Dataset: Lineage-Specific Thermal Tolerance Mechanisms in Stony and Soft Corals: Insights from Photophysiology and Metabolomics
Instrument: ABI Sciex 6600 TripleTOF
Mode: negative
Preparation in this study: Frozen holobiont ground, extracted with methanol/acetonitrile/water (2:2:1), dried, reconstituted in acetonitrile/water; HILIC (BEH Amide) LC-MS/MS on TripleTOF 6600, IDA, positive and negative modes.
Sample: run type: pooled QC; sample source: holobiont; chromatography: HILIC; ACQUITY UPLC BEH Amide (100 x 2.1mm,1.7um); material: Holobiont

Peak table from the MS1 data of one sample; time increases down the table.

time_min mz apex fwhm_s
1.56 132.057 7.8e5 11
1.56 929.527 6.8e5 7
1.57 242.067 1.2e7 16
1.57 138.020 6.5e6 25
1.57 100.999 3.5e6 11
1.57 110.036 3.4e6 16
1.57 82.041 2.7e6 11
1.57 399.106 1.4e6 23
1.57 420.142 1.2e6 16
1.57 359.223 1.1e6 7
1.57 86.001 1.1e6 15
1.57 474.299 9.5e5 10
1.57 741.520 8.5e5 7
1.57 322.923 8.4e5 15
1.57 227.068 7.7e5 9
1.57 321.073 7.2e5 17
1.57 83.001 7.2e5 17
1.57 378.094 6.9e5 7
1.58 539.290 5.3e6 10
1.58 230.104 5.2e6 20
1.58 230.067 2.6e6 26
1.58 667.410 2.5e6 18
1.58 254.034 1.7e6 15
1.58 408.142 1.6e6 14
1.58 532.386 1.4e6 17
1.58 279.233 1.2e6 7
1.58 241.072 1.0e6 5
1.58 518.370 9.4e5 6
1.58 124.052 9.4e5 24
1.58 172.026 8.2e5 16
1.59 216.088 7.5e6 17
1.59 460.284 6.0e6 13
1.59 489.310 5.8e6 9
1.59 462.300 3.7e6 16
1.59 491.322 3.2e6 6
1.59 165.014 2.9e6 17
1.59 534.329 2.3e6 6
1.59 782.617 2.1e6 9
1.59 118.927 1.7e6 46
1.59 253.217 1.2e6 6
